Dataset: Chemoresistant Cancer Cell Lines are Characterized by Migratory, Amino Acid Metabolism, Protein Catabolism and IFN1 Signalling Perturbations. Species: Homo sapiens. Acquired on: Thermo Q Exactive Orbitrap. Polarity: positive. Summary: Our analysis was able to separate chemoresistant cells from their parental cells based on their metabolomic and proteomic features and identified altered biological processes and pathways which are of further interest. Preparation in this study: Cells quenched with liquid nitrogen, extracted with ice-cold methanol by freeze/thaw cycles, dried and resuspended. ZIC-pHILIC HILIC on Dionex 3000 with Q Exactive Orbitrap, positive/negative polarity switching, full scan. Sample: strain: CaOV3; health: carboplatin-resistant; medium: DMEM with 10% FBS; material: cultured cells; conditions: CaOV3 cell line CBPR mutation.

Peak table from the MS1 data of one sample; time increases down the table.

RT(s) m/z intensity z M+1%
578 211.0545 1.0e6 - -
579 414.0609 3.8e6 - -
579 119.0730 2.6e6 - -
579 165.0058 2.2e6 - -
579 123.9645 1.9e6 - -
579 121.0650 1.5e6 - -
580 353.1473 5.3e6 - -
580 190.0861 4.5e6 - -
580 255.0188 2.9e6 - -
580 520.1473 2.3e6 - -
580 538.3127 1.6e6 - -
580 257.0168 1.4e6 - -
580 702.4957 1.2e6 - -
581 91.0540 5.3e6 - -
581 416.0599 2.5e6 - -
581 148.0757 2.0e6 - -
581 579.1411 1.8e6 - -
582 269.0356 5.2e6 - -
582 584.1723 2.8e6 - -
582 392.2544 2.7e6 - -
582 271.0329 2.1e6 - -
582 601.1201 1.8e6 - -
582 384.1767 1.7e6 - -
583 120.0720 5.0e6 - -
583 129.1047 3.9e6 - -
583 121.0777 3.1e6 - -
583 120.1153 2.6e6 - -
583 120.0484 1.5e6 - -
584 120.0694 2.1e6 - -
584 167.1737 3.4e6 - -
584 165.0101 3.4e6 - -
584 144.0808 3.0e6 - -
584 104.0621 2.5e6 - -
584 354.1505 2.0e6 - -
584 397.1104 1.6e6 - -
584 167.1092 1.2e6 - -
584 228.0085 1.2e6 - -
585 166.0268 4.9e6 - -
585 548.1360 1.6e6 - -
585 119.0687 1.6e6 - -
585 333.1713 1.4e6 - -
586 120.0963 2.2e6 - -
587 262.1648 2.7e6 - -
587 211.0539 9.2e5 - -
588 303.0709 4.0e6 - -
588 144.9704 2.2e6 - -
588 269.0746 2.0e6 - -
588 156.0770 1.8e6 - -
588 194.0850 1.4e6 - -
589 144.9928 1.8e6 - -
589 339.0924 1.2e6 - -
589 296.1323 1.1e6 - -
589 120.1021 1.1e6 - -
589 144.9979 1.0e6 - -
589 375.2389 9.9e5 - -
591 144.1023 3.7e6 - -
591 144.9626 1.5e6 - -
592 504.7098 1.4e6 - -
592 697.5379 1.3e6 - -
592 150.0550 1.3e6 - -
592 327.8468 1.1e6 - -
592 391.2843 9.5e5 - -
592 325.0543 9.0e5 - -
593 295.1294 4.7e6 - -
593 269.1247 1.1e6 - -
593 144.0659 1.1e6 - -
594 162.0760 4.3e6 - -
594 351.2504 2.0e6 - -
594 144.9730 1.8e6 - -
594 502.7113 1.3e6 - -
594 335.1060 1.2e6 - -
594 324.8256 8.6e5 - -
594 114.0552 3.5e6 - -
594 232.1545 1.1e6 - -
594 128.0709 8.8e5 - -
595 238.9149 9.6e5 - -
596 323.8504 1.7e6 - -
596 599.4013 1.7e6 - -
596 245.1497 1.6e6 - -
596 196.8848 1.2e6 - -
596 285.8171 1.1e6 - -
596 210.8991 8.9e5 - -
596 236.0725 8.8e5 - -
597 159.1132 3.3e6 - -
597 214.1002 1.2e6 - -
597 95.0606 1.0e6 - -
597 387.2490 9.5e5 - -
598 325.8488 2.2e6 - -
598 145.0013 2.0e6 - -
598 144.9668 1.8e6 - -
598 262.1286 1.5e6 - -
598 147.0764 1.2e6 - -
598 395.2151 1.0e6 - -
599 228.0978 4.9e6 - -
599 194.1177 1.7e6 - -
599 281.8208 1.7e6 - -
599 104.0708 1.5e6 - -
599 145.0046 1.4e6 - -
599 176.0919 1.4e6 - -
599 170.0811 9.5e5 - -
599 146.9683 9.5e5 - -
600 182.0815 1.9e6 - -
600 132.0611 1.3e6 - -
600 116.0709 1.1e6 - -
600 349.7660 1.0e6 - -
600 217.0032 9.5e5 - -
601 195.9961 1.3e6 - -
602 171.0766 3.8e6 - -
602 128.9537 2.1e6 - -
602 276.1960 1.0e6 - -
603 158.0815 3.0e6 - -
603 164.0378 2.5e6 - -
603 264.1079 1.3e6 - -
603 146.0274 1.1e6 - -
604 281.1423 8.9e5 - -
605 186.1240 9.5e5 - -
605 281.0747 8.6e5 - -
606 288.2534 1.3e6 - -
606 130.0601 9.3e5 - -
606 85.0283 9.3e5 - -
607 132.1216 4.4e6 - -
607 205.1184 3.7e6 - -
608 132.0880 5.2e6 - -
608 454.0808 1.3e6 - -
608 148.0608 1.1e6 - -
608 514.3130 9.2e5 - -
609 294.1006 9.9e5 - -
611 208.0986 2.7e6 - -
611 687.2142 2.1e6 - -
611 132.8750 1.4e6 - -
611 131.3359 1.4e6 - -
612 85.0281 1.1e6 - -
613 405.8072 2.1e6 - -
613 132.0736 1.4e6 - -
613 227.1011 1.3e6 - -
613 132.1395 5.2e6 - -
613 343.1895 3.3e6 - -
613 322.1667 2.8e6 - -
613 203.0815 1.8e6 - -
613 313.1145 1.2e6 - -
613 174.1316 9.4e5 - -
613 327.1091 8.8e5 - -
615 204.1035 1.6e6 - -
615 204.1432 1.5e6 - -
616 285.1784 3.5e6 - -
616 348.0906 1.7e6 - -
616 223.0328 1.6e6 - -
616 86.0987 1.6e6 - -
617 263.1966 3.3e6 - -
617 221.0345 3.0e6 - -
617 346.0921 2.8e6 - -
617 283.1262 2.1e6 - -
617 504.3273 1.4e6 - -
617 586.2995 1.2e6 - -
617 138.1158 1.1e6 - -
617 475.1349 1.1e6 - -
618 329.1422 3.0e6 - -
618 216.0583 2.4e6 - -
618 308.1701 1.1e6 - -
618 478.1146 1.0e6 - -
618 458.1834 8.7e5 - -
619 235.0505 4.6e6 - -
619 241.0796 4.4e6 - -
619 350.1920 3.8e6 - -
619 237.0485 3.0e6 - -
619 305.1083 2.8e6 - -
619 131.3387 1.7e6 - -
619 132.8719 1.6e6 - -
619 92.1103 1.6e6 - -
619 480.1666 1.5e6 - -
620 132.1248 2.0e6 - -
620 222.0959 8.8e5 - -
621 135.0031 2.0e6 - -
622 334.0930 4.0e6 - -
622 327.0901 2.7e6 - -
622 133.0947 8.6e5 - -
622 231.0741 2.8e6 - -
623 132.1443 5.3e6 - -
623 115.0866 2.8e6 - -
623 128.0712 8.7e5 - -
624 392.1485 2.9e6 - -
624 192.0655 2.1e6 - -
624 186.1125 1.3e6 - -
624 116.0710 8.7e5 - -
625 349.2646 1.2e6 - -
626 385.1014 2.5e6 - -
626 130.0331 1.9e6 - -
626 702.5965 1.5e6 - -
628 259.0642 1.5e6 - -
628 756.1273 1.5e6 - -
628 703.4985 1.1e6 - -
629 432.0991 5.4e6 1 22
629 147.0765 2.4e6 - -
629 131.0475 1.7e6 - -
629 539.1595 1.1e6 - -
630 395.2151 2.2e6 1 28
630 734.1474 2.2e6 - -
631 583.1233 4.0e6 1 24
631 797.2443 3.9e6 1 45
631 561.1407 2.6e6 - -
631 410.1164 2.0e6 - -
632 249.1575 3.3e6 - -
632 929.1329 1.2e6 - -
632 605.1058 3.8e6 - -
632 215.0405 1.3e6 - -
632 85.0522 9.4e5 - -
633 130.0586 2.8e6 - -
633 194.0847 1.3e6 - -
633 236.0727 9.2e5 - -
634 162.0761 5.6e6 - -
634 141.0660 1.5e6 - -
634 104.0707 1.3e6 - -
634 197.0534 1.1e6 - -
634 123.9644 9.7e5 - -
634 106.0865 9.5e5 - -
635 248.1493 4.9e6 - -
635 351.2505 1.9e6 2 62
635 139.0978 1.6e6 - -
635 175.0715 9.8e5 - -
635 118.0510 8.6e5 - -
636 211.0691 2.9e6 - -
636 301.1506 2.5e6 - -
636 144.9941 1.2e6 - -
636 212.0845 8.8e5 - -
637 189.0872 5.3e6 - -
637 552.0768 8.8e5 - -
638 160.0968 1.3e6 - -
639 118.0760 2.4e6 - -
639 691.6072 1.1e6 - -
640 907.1511 1.4e6 - -
641 514.3122 8.6e5 - -
641 305.0614 1.3e6 - -
643 118.0940 4.5e6 - -
643 778.1099 2.5e6 - -
643 118.1216 2.4e6 - -
643 358.2700 2.4e6 - -
644 551.5756 3.0e6 - -
644 132.0567 3.0e6 - -
644 118.0683 1.8e6 - -
644 283.1262 1.8e6 - -
644 628.0909 1.6e6 - -
644 457.2042 1.2e6 - -
645 324.1105 5.5e6 1 17
645 346.0925 2.3e6 - -
645 475.1350 2.2e6 - -
645 115.0757 1.4e6 - -
645 303.0747 1.2e6 - -
645 703.0977 9.0e5 - -
646 119.0837 3.5e6 - -
646 235.0504 2.3e6 - -
646 291.0926 2.3e6 - -
646 237.0483 1.6e6 - -
646 453.1525 1.3e6 - -
646 92.0580 1.0e6 - -
647 120.0903 3.5e6 - -
647 629.1393 1.3e6 - -
647 328.0937 1.2e6 - -
648 221.0347 3.1e6 - -
648 141.0718 2.7e6 - -
648 132.8719 2.3e6 - -
648 455.2050 2.2e6 - -
648 456.1331 1.7e6 - -
648 405.8070 1.0e6 - -
649 305.1084 4.4e6 - -
649 478.1145 3.5e6 - -
649 118.0534 2.8e6 - -
649 458.1848 1.8e6 - -
649 607.1578 1.3e6 - -
649 348.0904 9.7e5 - -
650 118.0718 4.6e6 - -
650 154.0839 3.7e6 - -
650 131.3370 2.8e6 - -
650 132.8748 2.4e6 - -
650 132.1316 2.0e6 - -
650 263.1965 1.6e6 - -
650 504.3277 1.1e6 - -
651 118.1033 2.6e6 - -
651 257.0743 1.8e6 - -
651 584.4374 1.8e6 - -
651 223.0328 1.7e6 - -
651 480.1672 1.5e6 - -
652 118.0952 5.0e6 - -
652 118.1007 4.3e6 - -
652 329.1424 3.4e6 - -
652 411.0728 2.2e6 - -
652 349.0722 2.0e6 - -
652 409.0205 2.0e6 - -
652 347.0201 1.5e6 - -
653 389.1311 9.9e5 - -
654 279.9781 3.2e6 - -
654 341.9785 2.0e6 - -
654 599.4014 1.1e6 - -
655 282.0301 2.6e6 - -
655 433.0546 1.7e6 - -
655 309.9672 1.1e6 - -
655 697.5385 1.1e6 - -
655 235.9255 9.6e5 - -
655 130.1592 9.2e5 - -
656 132.0883 4.7e6 - -
656 214.0065 1.6e6 - -
656 192.0245 1.4e6 - -
656 319.9706 1.2e6 - -
656 366.0126 1.2e6 - -
656 144.9939 1.2e6 - -
656 187.0580 1.1e6 - -
656 514.3124 9.1e5 - -
657 320.1814 2.1e6 - -
657 322.0228 1.3e6 - -
657 344.0304 1.1e6 - -
658 132.0834 2.7e6 - -
658 180.1157 2.5e6 - -
658 363.9604 1.1e6 - -
658 595.9778 9.1e5 - -
659 228.1791 4.6e6 - -
659 211.0691 2.9e6 - -
659 160.1082 1.5e6 - -
659 132.0656 1.1e6 - -
660 343.1899 2.8e6 - -
660 223.1078 1.7e6 - -
660 169.0585 1.0e6 - -
660 238.9148 9.9e5 - -
660 144.9615 9.7e5 - -
660 387.2488 9.1e5 - -
660 147.0765 2.9e6 - -
660 367.1497 2.2e6 - -
660 129.0660 2.0e6 - -
660 387.9942 1.2e6 - -
660 327.8467 9.0e5 - -
661 144.9731 1.6e6 - -
662 504.7096 1.6e6 - -
662 347.0988 9.1e5 - -
663 144.9940 1.5e6 - -
663 194.0847 1.1e6 - -
665 150.0786 4.1e6 - -
665 455.3496 1.6e6 - -
665 135.0352 1.3e6 - -
665 112.0507 1.0e6 - -
665 464.3355 9.2e5 - -
666 361.1460 5.1e6 - -
666 150.0749 5.0e6 - -
666 150.0368 4.7e6 - -
666 361.9868 2.2e6 - -
666 365.0550 2.0e6 - -
666 238.9909 1.4e6 - -
666 149.1338 1.1e6 - -
666 471.0200 1.1e6 - -
667 102.0551 4.1e6 - -
667 339.9787 3.0e6 - -
667 383.9686 2.8e6 - -
667 258.1086 2.7e6 - -
667 405.9505 2.5e6 - -
667 235.0180 9.7e5 - -
668 151.0572 5.1e6 - -
668 445.9696 1.7e6 - -
668 613.9334 1.7e6 - -
668 138.0492 1.4e6 - -
668 376.2260 1.2e6 - -
668 134.0311 1.0e6 - -
668 88.0341 9.0e5 - -
669 299.9864 5.3e6 - -
669 213.9781 3.2e6 - -
669 87.0264 1.2e6 - -
670 467.9513 1.7e6 - -
670 276.7278 1.3e6 - -
670 349.2648 1.2e6 - -
670 150.0421 4.7e6 - -
670 343.9373 2.8e6 - -
670 172.0405 1.9e6 - -
670 391.2840 9.3e5 - -
671 150.0323 2.1e6 - -
671 128.0708 1.4e6 - -
671 529.9525 1.1e6 - -
672 214.0910 5.4e6 - -
672 188.1283 3.2e6 - -
673 341.9392 3.2e6 - -
673 502.7115 1.9e6 - -
673 214.1000 1.3e6 - -
673 295.1290 9.5e5 - -
673 420.0935 8.8e5 - -
674 411.7801 4.0e6 - -
674 120.1021 1.4e6 - -
674 278.1236 9.1e5 - -
675 170.1178 3.5e6 - -
675 196.0972 1.4e6 - -
675 332.1454 9.8e5 - -
676 112.0871 2.6e6 - -
676 170.0426 2.6e6 - -
676 106.0497 2.0e6 - -
676 139.0583 1.9e6 - -
676 187.1080 1.6e6 - -
676 417.7748 1.6e6 - -
676 157.0609 1.6e6 - -
676 123.9645 1.5e6 - -
676 150.0834 1.2e6 - -
676 150.0122 1.1e6 - -
676 127.0728 1.0e6 - -
677 144.9923 1.6e6 - -
677 141.1137 1.4e6 - -
677 194.0483 1.4e6 - -
677 950.8148 1.2e6 - -
